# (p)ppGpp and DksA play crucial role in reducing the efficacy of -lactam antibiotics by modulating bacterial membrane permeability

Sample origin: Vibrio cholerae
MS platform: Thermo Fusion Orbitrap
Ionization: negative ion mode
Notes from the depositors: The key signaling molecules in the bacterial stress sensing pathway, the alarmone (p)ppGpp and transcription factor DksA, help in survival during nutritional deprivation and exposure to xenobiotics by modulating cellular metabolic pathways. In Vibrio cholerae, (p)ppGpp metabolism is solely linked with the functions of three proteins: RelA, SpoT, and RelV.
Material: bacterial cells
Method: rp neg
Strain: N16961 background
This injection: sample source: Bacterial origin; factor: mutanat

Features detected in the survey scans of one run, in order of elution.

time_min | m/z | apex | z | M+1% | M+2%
4.03 | 449.575 | 7.2e3 | - | - | -
4.03 | 119.907 | 6.8e3 | - | - | -
4.03 | 155.071 | 5.5e3 | - | - | -
4.03 | 323.900 | 4.9e3 | - | - | -
4.03 | 208.932 | 3.9e3 | - | - | -
4.06 | 214.880 | 3.4e4 | - | - | -
4.06 | 207.837 | 2.9e4 | - | - | -
4.06 | 465.040 | 2.8e4 | 2 | 37 | -
4.06 | 229.874 | 2.4e4 | - | - | -
4.06 | 243.900 | 2.2e4 | - | - | -
4.06 | 197.808 | 2.0e4 | - | - | -
4.06 | 335.891 | 1.7e4 | - | - | -
4.06 | 332.147 | 1.6e4 | - | - | -
4.06 | 931.087 | 1.2e4 | - | - | -
4.06 | 148.919 | 9.1e3 | - | - | -
4.06 | 209.919 | 8.7e3 | - | - | -
4.06 | 245.895 | 7.1e3 | - | - | -
4.06 | 421.884 | 6.3e3 | - | - | -
4.06 | 198.936 | 5.4e3 | - | - | -
4.06 | 137.899 | 5.0e3 | - | - | -
4.06 | 375.844 | 4.4e3 | - | - | -
4.06 | 191.020 | 4.4e3 | - | - | -
4.09 | 221.843 | 3.1e4 | - | - | -
4.09 | 205.840 | 3.0e4 | - | - | -
4.09 | 267.848 | 3.0e4 | - | - | -
4.09 | 217.866 | 2.5e4 | - | - | -
4.09 | 466.087 | 1.7e4 | - | - | -
4.09 | 195.811 | 1.4e4 | - | - | -
4.09 | 307.891 | 1.1e4 | - | - | -
4.09 | 127.870 | 9.1e3 | - | - | -
4.09 | 172.868 | 7.5e3 | - | - | -
4.09 | 216.051 | 7.5e3 | - | - | -
4.09 | 223.840 | 7.1e3 | - | - | -
4.09 | 221.903 | 6.2e3 | - | - | -
4.09 | 169.834 | 5.4e3 | - | - | -
4.09 | 161.850 | 4.1e3 | - | - | -
4.09 | 384.862 | 4.0e3 | - | - | -
4.12 | 82.972 | 3.6e4 | - | - | -
4.12 | 735.306 | 2.7e4 | - | - | -
4.12 | 90.993 | 1.8e4 | - | - | -
4.12 | 91.014 | 1.6e4 | - | - | -
4.12 | 125.873 | 1.6e4 | - | - | -
4.12 | 163.897 | 8.4e3 | - | - | -
4.12 | 275.919 | 6.8e3 | - | - | -
4.12 | 269.845 | 6.4e3 | - | - | -
4.12 | 208.936 | 6.0e3 | - | - | -
4.12 | 187.874 | 5.8e3 | - | - | -
4.12 | 100.004 | 5.8e3 | - | - | -
4.12 | 253.827 | 5.7e3 | - | - | -
4.12 | 263.956 | 4.9e3 | - | - | -
4.12 | 91.234 | 4.3e3 | - | - | -
4.12 | 141.056 | 3.9e3 | - | - | -
4.12 | 235.909 | 3.9e3 | - | - | -
4.12 | 311.944 | 3.8e3 | - | - | -
4.12 | 357.873 | 3.5e3 | - | - | -
4.12 | 191.929 | 3.5e3 | - | - | -
4.15 | 502.632 | 2.1e4 | 2 | 60 | -
4.15 | 662.217 | 1.9e4 | - | - | -
4.15 | 216.877 | 1.2e4 | - | - | -
4.15 | 209.834 | 1.1e4 | - | - | -
4.15 | 604.664 | 1.1e4 | - | - | -
4.15 | 439.889 | 7.7e3 | - | - | -
4.15 | 630.117 | 6.6e3 | - | - | -
4.15 | 420.841 | 6.2e3 | - | - | -
4.15 | 614.652 | 5.9e3 | - | - | -
4.15 | 460.856 | 5.3e3 | - | - | -
4.15 | 219.863 | 5.3e3 | - | - | -
4.15 | 416.847 | 4.8e3 | - | - | -
4.15 | 92.010 | 4.7e3 | - | - | -
4.15 | 153.900 | 4.4e3 | - | - | -
4.15 | 223.963 | 4.4e3 | - | - | -
4.15 | 259.023 | 4.4e3 | - | - | -
4.15 | 479.869 | 4.2e3 | - | - | -
4.15 | 520.911 | 3.9e3 | - | - | -
4.15 | 246.865 | 3.7e3 | - | - | -
4.15 | 316.875 | 3.6e3 | - | - | -
4.15 | 240.903 | 3.4e3 | - | - | -
4.15 | 507.876 | 3.3e3 | - | - | -
4.15 | 192.993 | 3.1e3 | - | - | -
4.15 | 252.997 | 2.7e3 | - | - | -
4.18 | 225.897 | 3.4e4 | - | - | -
4.18 | 252.916 | 2.5e4 | - | - | -
4.18 | 288.157 | 1.4e4 | - | - | -
4.18 | 201.906 | 7.2e3 | - | - | -
4.18 | 256.893 | 7.1e3 | - | - | -
4.18 | 514.893 | 6.0e3 | - | - | -
4.18 | 324.881 | 5.5e3 | - | - | -
4.18 | 424.818 | 5.2e3 | - | - | -
4.18 | 162.893 | 4.4e3 | - | - | -
4.18 | 255.922 | 4.3e3 | - | - | -
4.18 | 244.986 | 3.4e3 | - | - | -
4.21 | 127.040 | 3.2e4 | - | - | -
4.21 | 560.145 | 2.5e4 | - | - | -
4.21 | 91.014 | 1.6e4 | - | - | -
4.21 | 560.647 | 7.2e3 | - | - | -
4.21 | 349.027 | 6.3e3 | - | - | -
4.21 | 388.891 | 5.3e3 | - | - | -
4.21 | 324.943 | 5.3e3 | - | - | -
4.21 | 365.884 | 5.0e3 | - | - | -
4.21 | 186.898 | 4.8e3 | - | - | -
4.21 | 370.886 | 4.8e3 | - | - | -
4.21 | 143.865 | 4.7e3 | - | - | -
4.21 | 264.935 | 4.2e3 | - | - | -
4.21 | 172.832 | 4.1e3 | - | - | -
4.21 | 300.902 | 3.9e3 | - | - | -
4.21 | 168.949 | 3.8e3 | - | - | -
4.21 | 284.838 | 3.4e3 | - | - | -
4.21 | 302.899 | 3.4e3 | - | - | -
4.21 | 237.908 | 3.1e3 | - | - | -
4.21 | 140.035 | 3.0e3 | - | - | -
4.24 | 599.647 | 3.5e4 | 2 | 38 | -
4.24 | 132.868 | 3.1e4 | - | - | -
4.24 | 615.112 | 2.7e4 | - | - | -
4.24 | 192.929 | 2.6e4 | - | - | -
4.24 | 303.914 | 2.3e4 | - | - | -
4.24 | 136.863 | 9.9e3 | - | - | -
4.24 | 277.877 | 7.7e3 | - | - | -
4.24 | 484.049 | 7.2e3 | - | - | -
4.24 | 167.837 | 5.9e3 | - | - | -
4.24 | 462.879 | 5.3e3 | - | - | -
4.24 | 242.888 | 5.2e3 | - | - | -
4.24 | 373.210 | 4.9e3 | - | - | -
4.24 | 196.944 | 4.6e3 | - | - | -
4.24 | 88.988 | 4.4e3 | - | - | -
4.24 | 220.845 | 3.7e3 | - | - | -
4.24 | 282.941 | 3.4e3 | - | - | -
4.27 | 167.035 | 3.4e4 | - | - | -
4.27 | 442.053 | 3.2e4 | 2 | 32 | -
4.27 | 354.106 | 2.4e4 | - | - | -
4.27 | 90.993 | 1.4e4 | - | - | -
4.27 | 468.508 | 1.3e4 | - | - | -
4.27 | 199.805 | 1.0e4 | - | - | -
4.27 | 400.111 | 8.8e3 | - | - | -
4.27 | 158.847 | 7.6e3 | - | - | -
4.27 | 185.866 | 7.2e3 | - | - | -
4.27 | 392.868 | 6.7e3 | - | - | -
4.27 | 226.909 | 6.5e3 | - | - | -
4.27 | 396.891 | 5.1e3 | - | - | -
4.27 | 159.879 | 5.1e3 | - | - | -
4.27 | 177.040 | 4.4e3 | - | - | -
4.27 | 403.879 | 4.1e3 | - | - | -
4.27 | 179.981 | 4.0e3 | - | - | -
4.27 | 142.975 | 3.2e3 | - | - | -
4.30 | 343.199 | 9.3e3 | - | - | -
4.30 | 417.101 | 7.4e3 | - | - | -
4.30 | 216.880 | 6.2e3 | - | - | -
4.30 | 160.844 | 4.1e3 | - | - | -
4.33 | 259.816 | 2.7e4 | - | - | -
4.33 | 315.834 | 2.5e4 | 1 | 13 | 71
4.33 | 614.638 | 2.3e4 | 2 | 59 | -
4.33 | 607.643 | 2.3e4 | 2 | 45 | -
4.33 | 621.122 | 2.2e4 | 2 | 50 | -
4.33 | 190.018 | 1.9e4 | - | - | -
4.33 | 828.325 | 1.9e4 | - | - | -
4.33 | 625.629 | 1.4e4 | - | - | -
4.33 | 191.855 | 1.1e4 | - | - | -
4.33 | 645.627 | 8.2e3 | - | - | -
4.33 | 644.101 | 8.0e3 | - | - | -
4.33 | 241.899 | 6.9e3 | - | - | -
4.33 | 282.841 | 6.1e3 | - | - | -
4.33 | 256.822 | 5.9e3 | - | - | -
4.33 | 634.615 | 5.9e3 | - | - | -
4.33 | 258.819 | 5.8e3 | - | - | -
4.33 | 153.868 | 4.9e3 | - | - | -
4.33 | 201.113 | 3.0e3 | - | - | -
4.36 | 141.868 | 8.7e3 | - | - | -
4.36 | 174.829 | 5.6e3 | - | - | -
4.36 | 644.651 | 5.6e3 | - | - | -
4.36 | 162.940 | 3.9e3 | - | - | -
4.36 | 111.009 | 3.7e3 | - | - | -
4.39 | 419.016 | 3.2e4 | - | - | -
4.39 | 312.067 | 2.3e4 | - | - | -
4.39 | 334.049 | 1.3e4 | - | - | -
4.39 | 671.149 | 1.0e4 | - | - | -
4.39 | 548.655 | 6.1e3 | - | - | -
4.39 | 319.828 | 3.2e3 | - | - | -
4.42 | 607.670 | 2.9e4 | 2 | 55 | -
4.42 | 173.045 | 5.1e3 | - | - | -
4.45 | 584.174 | 2.7e4 | 2 | 61 | -
4.45 | 573.669 | 2.0e4 | - | - | -
4.45 | 310.002 | 1.7e4 | - | - | -
4.45 | 610.630 | 1.4e4 | 2 | 62 | -
4.45 | 91.235 | 5.4e3 | - | - | -
4.45 | 114.990 | 5.3e3 | - | - | -
4.45 | 124.040 | 4.0e3 | - | - | -
4.48 | 346.162 | 1.7e4 | - | - | -
4.48 | 165.032 | 1.5e4 | - | - | -
4.48 | 125.035 | 1.2e4 | - | - | -
4.48 | 85.029 | 3.9e3 | - | - | -
4.51 | 161.850 | 4.3e3 | - | - | -
4.51 | 456.879 | 4.1e3 | - | - | -
4.54 | 760.255 | 3.0e4 | - | - | -
4.54 | 330.167 | 1.4e4 | - | - | -
4.54 | 136.863 | 7.7e3 | - | - | -
4.54 | 226.909 | 6.6e3 | - | - | -
4.54 | 163.847 | 3.8e3 | - | - | -
4.54 | 262.912 | 3.5e3 | - | - | -
4.54 | 220.845 | 3.2e3 | - | - | -
4.54 | 153.900 | 3.1e3 | - | - | -
4.57 | 286.177 | 3.4e4 | - | - | -
4.57 | 409.006 | 2.8e4 | 2 | 28 | -
4.57 | 470.563 | 1.7e4 | - | - | -
4.57 | 306.938 | 1.6e4 | - | - | -
4.57 | 91.014 | 1.5e4 | - | - | -
4.57 | 325.862 | 1.5e4 | - | - | -
4.57 | 216.880 | 5.5e3 | - | - | -
4.57 | 167.837 | 5.1e3 | - | - | -
4.57 | 146.046 | 3.9e3 | - | - | -
4.59 | 732.260 | 1.7e4 | - | - | -
4.59 | 444.467 | 6.2e3 | - | - | -
4.59 | 182.897 | 6.0e3 | - | - | -
4.59 | 191.931 | 5.6e3 | - | - | -
4.59 | 269.845 | 5.1e3 | - | - | -
4.59 | 320.904 | 4.1e3 | - | - | -
4.59 | 442.894 | 3.8e3 | - | - | -
4.59 | 146.988 | 2.8e3 | - | - | -
4.62 | 360.178 | 1.8e4 | - | - | -
4.62 | 199.887 | 5.3e3 | - | - | -
4.62 | 184.916 | 5.2e3 | - | - | -
4.62 | 361.872 | 4.4e3 | - | - | -
4.62 | 162.841 | 3.5e3 | - | - | -
4.62 | 159.986 | 3.3e3 | - | - | -
4.62 | 433.837 | 3.1e3 | - | - | -
4.65 | 100.933 | 2.5e4 | - | - | -
4.65 | 288.157 | 1.4e4 | - | - | -
4.65 | 179.035 | 5.8e3 | - | - | -
4.65 | 111.009 | 4.1e3 | - | - | -
4.65 | 248.887 | 4.0e3 | - | - | -
4.65 | 172.958 | 3.6e3 | - | - | -
4.68 | 524.172 | 3.3e4 | - | - | -
4.68 | 258.916 | 1.9e4 | - | - | -
4.68 | 244.130 | 1.6e4 | - | - | -
4.68 | 746.239 | 1.4e4 | - | - | -
4.68 | 663.227 | 1.2e4 | - | - | -
4.68 | 224.909 | 5.2e3 | - | - | -
4.68 | 245.895 | 4.8e3 | - | - | -
4.68 | 320.864 | 4.7e3 | - | - | -
4.68 | 122.894 | 4.1e3 | - | - | -
4.68 | 174.828 | 3.6e3 | - | - | -
4.68 | 169.087 | 3.0e3 | - | - | -
4.71 | 116.035 | 2.8e4 | - | - | -
4.71 | 602.672 | 1.4e4 | 2 | 46 | -
4.71 | 136.863 | 8.9e3 | - | - | -
4.71 | 271.835 | 4.5e3 | - | - | -
4.71 | 604.163 | 3.9e3 | - | - | -
4.71 | 249.964 | 3.8e3 | - | - | -
4.74 | 208.936 | 7.5e3 | - | - | -
4.74 | 320.887 | 6.8e3 | - | - | -
4.74 | 149.024 | 5.2e3 | - | - | -
4.74 | 307.896 | 4.8e3 | - | - | -
4.77 | 633.217 | 2.2e4 | - | - | -
4.77 | 546.076 | 7.6e3 | - | - | -
4.77 | 325.901 | 5.2e3 | - | - | -
4.77 | 168.949 | 3.7e3 | - | - | -
4.77 | 475.837 | 3.7e3 | - | - | -
4.77 | 334.997 | 3.2e3 | - | - | -
4.80 | 561.540 | 2.0e4 | 2 | 46 | -
4.80 | 504.208 | 1.0e4 | - | - | -
4.80 | 98.025 | 8.6e3 | - | - | -
4.80 | 173.118 | 5.2e3 | - | - | -
4.80 | 587.996 | 4.4e3 | - | - | -
4.80 | 169.834 | 4.0e3 | - | - | -
4.80 | 141.019 | 3.9e3 | - | - | -
4.80 | 324.943 | 3.6e3 | - | - | -
4.83 | 132.868 | 3.2e4 | - | - | -
4.83 | 201.124 | 2.7e4 | - | - | -
4.83 | 155.071 | 5.4e3 | - | - | -
4.83 | 118.992 | 4.8e3 | - | - | -
4.83 | 257.955 | 4.7e3 | - | - | -
4.83 | 216.937 | 4.3e3 | - | - | -
4.83 | 94.995 | 4.2e3 | - | - | -
4.83 | 184.950 | 3.9e3 | - | - | -
4.83 | 285.001 | 3.8e3 | - | - | -
4.83 | 177.041 | 3.6e3 | - | - | -
4.83 | 199.899 | 3.5e3 | - | - | -
4.83 | 148.939 | 3.3e3 | - | - | -
4.86 | 91.235 | 7.0e3 | - | - | -
4.86 | 316.875 | 5.3e3 | - | - | -
4.86 | 163.929 | 5.2e3 | - | - | -
4.86 | 223.963 | 4.2e3 | - | - | -
4.86 | 102.933 | 4.1e3 | - | - | -
4.86 | 479.869 | 3.9e3 | - | - | -
4.86 | 259.023 | 3.8e3 | - | - | -
4.89 | 187.109 | 3.2e4 | - | - | -
4.89 | 91.011 | 1.2e4 | - | - | -
4.89 | 194.924 | 1.1e4 | - | - | -
4.89 | 164.957 | 1.0e4 | - | - | -
4.89 | 443.866 | 9.5e3 | - | - | -
4.89 | 272.162 | 8.2e3 | - | - | -
4.89 | 126.881 | 6.0e3 | - | - | -
4.89 | 332.183 | 5.8e3 | - | - | -
4.89 | 164.947 | 5.3e3 | - | - | -
4.89 | 219.863 | 4.1e3 | - | - | -
4.89 | 302.991 | 3.3e3 | - | - | -
4.89 | 232.944 | 3.3e3 | - | - | -
4.89 | 385.880 | 3.1e3 | - | - | -
4.89 | 142.975 | 2.7e3 | - | - | -
4.92 | 164.836 | 2.2e4 | - | - | -
4.92 | 143.108 | 5.6e3 | - | - | -
4.92 | 220.845 | 4.7e3 | - | - | -
4.92 | 365.849 | 4.2e3 | - | - | -
4.92 | 179.981 | 3.6e3 | - | - | -
4.92 | 201.113 | 3.4e3 | - | - | -
4.92 | 146.932 | 3.3e3 | - | - | -
4.95 | 275.015 | 2.8e4 | - | - | -
4.95 | 292.005 | 1.7e4 | - | - | -
4.95 | 140.035 | 4.1e3 | - | - | -
4.95 | 147.970 | 4.1e3 | - | - | -
4.95 | 150.999 | 4.0e3 | - | - | -
4.95 | 282.841 | 2.8e3 | - | - | -
4.98 | 181.014 | 1.8e4 | - | - | -
4.98 | 245.114 | 1.7e4 | - | - | -
4.98 | 172.830 | 1.2e4 | - | - | -
4.98 | 188.933 | 7.6e3 | - | - | -
4.98 | 174.829 | 5.3e3 | - | - | -
4.98 | 244.986 | 4.2e3 | - | - | -
4.98 | 98.956 | 3.4e3 | - | - | -
4.98 | 139.040 | 3.3e3 | - | - | -
5.01 | 116.035 | 2.8e4 | - | - | -
5.01 | 136.863 | 8.9e3 | - | - | -
5.01 | 187.061 | 4.8e3 | - | - | -
5.01 | 232.935 | 4.5e3 | - | - | -
5.01 | 262.912 | 4.3e3 | - | - | -
5.01 | 306.924 | 4.0e3 | - | - | -
5.01 | 155.035 | 3.8e3 | - | - | -
5.01 | 617.225 | 3.3e3 | - | - | -
5.04 | 316.152 | 2.8e4 | - | - | -
5.04 | 330.167 | 1.9e4 | - | - | -
5.04 | 91.014 | 1.5e4 | - | - | -
5.04 | 130.051 | 1.1e4 | - | - | -
5.04 | 365.884 | 4.7e3 | - | - | -
5.04 | 282.941 | 4.3e3 | - | - | -
5.04 | 256.822 | 3.8e3 | - | - | -
5.04 | 122.894 | 2.9e3 | - | - | -
5.07 | 375.878 | 1.3e4 | - | - | -
5.07 | 238.937 | 7.1e3 | - | - | -
5.07 | 193.952 | 4.3e3 | - | - | -
5.07 | 403.879 | 4.2e3 | - | - | -
5.10 | 454.032 | 3.3e4 | - | - | -
5.10 | 100.933 | 2.8e4 | - | - | -
5.10 | 180.900 | 1.6e4 | - | - | -
5.10 | 454.533 | 8.4e3 | - | - | -
5.10 | 330.899 | 4.2e3 | - | - | -
5.10 | 297.901 | 4.1e3 | - | - | -
5.10 | 76.988 | 3.7e3 | - | - | -
5.10 | 208.932 | 3.6e3 | - | - | -
5.10 | 254.990 | 3.1e3 | - | - | -
5.10 | 217.850 | 2.9e3 | - | - | -
5.10 | 281.854 | 2.5e3 | - | - | -
5.13 | 323.089 | 1.0e4 | - | - | -
5.13 | 128.878 | 3.7e3 | - | - | -
5.16 | 229.156 | 3.4e4 | - | - | -
5.16 | 187.942 | 1.7e4 | - | - | -
5.16 | 171.012 | 1.6e4 | - | - | -
5.16 | 279.857 | 8.6e3 | - | - | -
5.16 | 114.990 | 7.9e3 | - | - | -
5.16 | 95.025 | 2.7e3 | - | - | -
5.18 | 130.944 | 2.7e4 | - | - | -
5.18 | 90.995 | 1.1e4 | - | - | -
5.18 | 219.952 | 5.8e3 | - | - | -
5.18 | 222.950 | 4.7e3 | - | - | -
5.18 | 135.031 | 4.3e3 | - | - | -
5.18 | 150.947 | 3.9e3 | - | - | -
5.18 | 76.012 | 3.8e3 | - | - | -
5.18 | 185.118 | 3.6e3 | - | - | -
5.21 | 134.047 | 3.3e4 | - | - | -
5.21 | 330.204 | 1.1e4 | - | - | -
5.21 | 179.981 | 3.6e3 | - | - | -
5.21 | 191.930 | 3.4e3 | - | - | -
5.21 | 182.900 | 2.9e3 | - | - | -
5.21 | 220.147 | 2.7e3 | - | - | -
5.24 | 91.014 | 1.5e4 | - | - | -
5.24 | 388.874 | 4.9e3 | - | - | -
5.24 | 349.912 | 3.4e3 | - | - | -
5.27 | 772.193 | 3.0e4 | - | - | -
5.27 | 300.193 | 2.9e4 | - | - | -
5.27 | 170.833 | 2.3e4 | - | - | -
5.27 | 783.818 | 1.3e4 | - | - | -
5.27 | 431.215 | 8.3e3 | - | - | -
5.27 | 385.874 | 4.1e3 | - | - | -
5.27 | 127.001 | 3.2e3 | - | - | -
5.27 | 262.912 | 2.8e3 | - | - | -
5.30 | 117.056 | 3.1e4 | - | - | -
5.30 | 403.556 | 9.0e3 | - | - | -
5.30 | 324.881 | 5.9e3 | - | - | -
5.30 | 327.859 | 5.9e3 | - | - | -
5.30 | 134.988 | 5.0e3 | - | - | -
5.30 | 430.012 | 5.0e3 | - | - | -
5.30 | 357.873 | 4.0e3 | - | - | -
5.30 | 112.023 | 3.6e3 | - | - | -
5.33 | 195.855 | 5.7e3 | - | - | -
5.33 | 222.950 | 4.9e3 | - | - | -
5.33 | 131.944 | 4.9e3 | - | - | -
5.33 | 101.941 | 4.9e3 | - | - | -
5.33 | 191.014 | 3.8e3 | - | - | -
5.33 | 257.955 | 3.8e3 | - | - | -
5.33 | 200.998 | 3.6e3 | - | - | -
5.33 | 122.894 | 3.5e3 | - | - | -
5.33 | 213.915 | 3.2e3 | - | - | -
5.36 | 134.865 | 1.9e4 | - | - | -
